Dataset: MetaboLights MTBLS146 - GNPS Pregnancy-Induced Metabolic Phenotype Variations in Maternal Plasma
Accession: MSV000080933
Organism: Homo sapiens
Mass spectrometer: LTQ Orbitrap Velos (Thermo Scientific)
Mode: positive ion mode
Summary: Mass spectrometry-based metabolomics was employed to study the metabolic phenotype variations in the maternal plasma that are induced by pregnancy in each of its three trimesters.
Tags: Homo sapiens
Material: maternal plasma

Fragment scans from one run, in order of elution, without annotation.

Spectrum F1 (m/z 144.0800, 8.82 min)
m=58.0809 h=0.02, m=99.0834 h=0.32, m=101.1227 h=0.02, m=102.0114 h=0.04, m=115.0149 h=0.03, m=117.0854 h=0.18, m=118.1011 h=0.04, m=127.0652 h=1.00

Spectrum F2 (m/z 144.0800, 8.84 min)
m=85.0953 h=0.07, m=98.0982 h=0.15, m=99.1252 h=0.54, m=100.0278 h=0.04, m=102.0945 h=0.10, m=112.0981 h=0.24, m=116.1289 h=0.11, m=117.0967 h=0.53, m=118.1188 h=0.03, m=122.0404 h=0.04, m=127.0998 h=1.00, m=136.9293 h=0.20

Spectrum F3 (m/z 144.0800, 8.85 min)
m=85.1055 h=0.04, m=98.1024 h=0.15, m=99.0499 h=0.23, m=100.9621 h=0.02, m=102.0949 h=0.05, m=111.0827 h=0.11, m=113.1510 h=0.05, m=115.0821 h=0.02, m=117.1382 h=0.84, m=126.1269 h=0.19, m=127.1259 h=1.00

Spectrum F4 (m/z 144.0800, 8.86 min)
m=99.0925 h=0.26, m=101.0573 h=0.04, m=102.0945 h=0.03, m=112.1380 h=0.47, m=114.9810 h=0.06, m=116.1349 h=0.09, m=117.0874 h=0.32, m=118.0936 h=0.03, m=126.0548 h=0.16, m=127.0396 h=1.00, m=128.1146 h=0.14

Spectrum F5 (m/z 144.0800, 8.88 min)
m=86.0113 h=0.03, m=99.0591 h=1.00, m=100.0450 h=0.09, m=101.0995 h=0.14, m=102.1279 h=0.08, m=112.9562 h=0.08, m=118.0517 h=0.12, m=126.0714 h=0.57

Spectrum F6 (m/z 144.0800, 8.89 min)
m=88.0930 h=0.05, m=99.0842 h=0.34, m=101.1323 h=0.03, m=102.1016 h=0.03, m=111.1410 h=0.07, m=113.0547 h=0.02, m=115.1127 h=0.03, m=116.0633 h=0.07, m=117.1420 h=0.11, m=127.1273 h=1.00

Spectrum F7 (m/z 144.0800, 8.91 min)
m=100.1283 h=0.03, m=101.0997 h=0.07, m=102.1247 h=0.05, m=112.1455 h=0.25, m=114.9020 h=0.02, m=116.1519 h=0.06, m=118.0597 h=0.02, m=126.1423 h=0.09, m=127.0702 h=1.00

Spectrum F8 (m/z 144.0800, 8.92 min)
m=84.0987 h=0.25, m=99.0724 h=0.31, m=109.0559 h=0.04, m=113.0520 h=0.03, m=113.9925 h=0.02, m=115.0545 h=0.05, m=127.1537 h=1.00, m=136.8672 h=0.06

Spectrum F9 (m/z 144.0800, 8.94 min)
m=85.0390 h=0.10, m=88.0458 h=0.02, m=99.0323 h=0.35, m=100.0777 h=0.02, m=101.0080 h=0.02, m=112.1152 h=0.33, m=115.0432 h=0.03, m=117.0623 h=0.24, m=127.0851 h=1.00

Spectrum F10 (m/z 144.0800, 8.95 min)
m=85.1175 h=0.05, m=88.9703 h=0.02, m=100.0360 h=0.03, m=101.0520 h=0.02, m=109.1121 h=0.03, m=112.1014 h=0.42, m=113.1293 h=0.03, m=115.0095 h=0.05, m=127.0965 h=1.00

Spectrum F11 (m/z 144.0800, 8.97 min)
m=85.0560 h=0.06, m=88.1186 h=0.04, m=98.1233 h=0.17, m=99.0594 h=0.22, m=101.0171 h=0.04, m=109.1452 h=0.03, m=112.0745 h=0.31, m=113.0833 h=0.03, m=117.1465 h=0.05, m=126.0266 h=0.14, m=127.0635 h=1.00

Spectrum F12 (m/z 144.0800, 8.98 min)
m=85.0607 h=0.03, m=98.1005 h=0.23, m=99.0783 h=0.31, m=101.0050 h=0.04, m=102.0639 h=0.07, m=109.1443 h=0.03, m=115.0685 h=0.05, m=117.1527 h=0.09, m=127.0559 h=1.00

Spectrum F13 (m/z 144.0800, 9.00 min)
m=84.1103 h=0.10, m=85.1197 h=0.03, m=88.1082 h=0.04, m=98.1067 h=0.11, m=99.0247 h=0.29, m=102.0762 h=0.04, m=116.1028 h=0.06, m=117.1375 h=0.07, m=126.1457 h=0.09, m=127.0466 h=1.00

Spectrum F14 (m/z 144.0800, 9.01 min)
m=84.1059 h=0.15, m=84.9800 h=0.05, m=88.1221 h=0.03, m=98.1032 h=0.23, m=99.0479 h=0.32, m=101.0738 h=0.04, m=102.0761 h=0.08, m=109.0880 h=0.02, m=111.1153 h=0.05, m=112.0801 h=0.36, m=117.1183 h=0.05, m=126.0561 h=0.13, m=127.0298 h=1.00

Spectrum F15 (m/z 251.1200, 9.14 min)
m=191.0562 h=0.05, m=193.1081 h=0.02, m=205.0209 h=0.07, m=207.0652 h=0.05, m=209.0477 h=0.04, m=219.1019 h=0.18, m=223.0435 h=1.00, m=233.0851 h=0.11

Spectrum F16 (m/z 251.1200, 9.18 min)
m=191.0411 h=0.05, m=204.9878 h=0.07, m=207.1071 h=0.05, m=209.0184 h=0.04, m=219.0669 h=0.22, m=223.0445 h=1.00, m=233.1472 h=0.13, m=237.1472 h=0.03

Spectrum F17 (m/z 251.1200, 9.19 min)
m=191.0051 h=0.04, m=204.9698 h=0.08, m=206.9587 h=0.04, m=209.0281 h=0.04, m=218.9835 h=0.25, m=223.0105 h=1.00, m=233.1063 h=0.17, m=236.9812 h=0.03

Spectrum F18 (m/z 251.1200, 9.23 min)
m=190.9294 h=0.06, m=204.9862 h=0.08, m=206.1598 h=0.03, m=207.0052 h=0.05, m=209.0003 h=0.04, m=219.0113 h=0.20, m=222.9963 h=1.00, m=233.1057 h=0.11, m=237.0797 h=0.03

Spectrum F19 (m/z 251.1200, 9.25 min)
m=147.0547 h=0.03, m=191.0323 h=0.04, m=204.9600 h=0.13, m=207.0133 h=0.04, m=209.0214 h=0.03, m=218.9435 h=0.21, m=222.9700 h=1.00, m=233.0571 h=0.14, m=236.9174 h=0.04

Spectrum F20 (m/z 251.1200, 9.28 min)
m=147.0981 h=0.05, m=190.9665 h=0.04, m=205.0281 h=0.16, m=206.1601 h=0.02, m=207.1089 h=0.05, m=208.9936 h=0.03, m=217.1202 h=0.02, m=218.9998 h=0.19, m=223.0284 h=1.00, m=233.0888 h=0.14, m=237.0132 h=0.03

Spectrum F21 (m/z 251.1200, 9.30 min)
m=147.1018 h=0.04, m=191.0523 h=0.05, m=204.9954 h=0.15, m=207.0398 h=0.05, m=208.9790 h=0.03, m=219.0072 h=0.19, m=222.9957 h=1.00, m=233.0853 h=0.11, m=236.9261 h=0.03

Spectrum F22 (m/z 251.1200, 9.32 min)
m=147.0917 h=0.05, m=190.9922 h=0.03, m=205.0683 h=0.13, m=207.0515 h=0.04, m=208.9977 h=0.04, m=219.0097 h=0.17, m=222.9983 h=1.00, m=233.1152 h=0.10, m=237.0200 h=0.03

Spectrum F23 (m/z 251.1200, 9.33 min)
m=147.0804 h=0.04, m=190.9958 h=0.05, m=205.0070 h=0.13, m=207.0642 h=0.04, m=209.0045 h=0.03, m=218.9993 h=0.18, m=223.0257 h=1.00, m=233.1076 h=0.11, m=236.8380 h=0.02

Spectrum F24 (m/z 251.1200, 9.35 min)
m=147.0540 h=0.04, m=191.0848 h=0.05, m=205.0164 h=0.12, m=207.0139 h=0.05, m=209.0270 h=0.03, m=219.0064 h=0.18, m=222.9698 h=1.00, m=233.1092 h=0.12

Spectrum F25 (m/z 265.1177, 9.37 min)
m=136.1510 h=0.06, m=147.1331 h=0.13, m=219.1719 h=0.12, m=220.1562 h=0.03, m=223.1311 h=0.04, m=237.0882 h=0.04, m=247.2596 h=1.00

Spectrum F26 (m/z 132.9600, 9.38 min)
m=87.0877 h=0.16, m=88.0409 h=0.08, m=89.0178 h=1.00, m=90.0198 h=0.05, m=97.0836 h=0.02, m=101.0651 h=0.53, m=105.0862 h=0.11

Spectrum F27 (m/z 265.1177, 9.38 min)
m=136.1253 h=0.06, m=147.1065 h=0.13, m=219.1052 h=0.11, m=220.1222 h=0.03, m=223.0740 h=0.04, m=237.0614 h=0.05, m=247.1917 h=1.00

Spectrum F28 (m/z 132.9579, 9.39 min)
m=87.0566 h=0.13, m=88.1146 h=0.05, m=88.9967 h=1.00, m=90.0188 h=0.05, m=101.0689 h=0.66, m=105.0864 h=0.18, m=115.1246 h=0.03

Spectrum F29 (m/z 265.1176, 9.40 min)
m=136.1615 h=0.07, m=147.1597 h=0.13, m=219.1860 h=0.11, m=220.1740 h=0.03, m=223.1989 h=0.05, m=233.1531 h=0.02, m=237.0842 h=0.05, m=247.2115 h=1.00

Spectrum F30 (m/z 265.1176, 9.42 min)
m=136.1302 h=0.06, m=147.1394 h=0.13, m=205.0259 h=0.02, m=219.1190 h=0.11, m=220.1731 h=0.03, m=223.1046 h=0.06, m=237.0697 h=0.05, m=247.2104 h=1.00
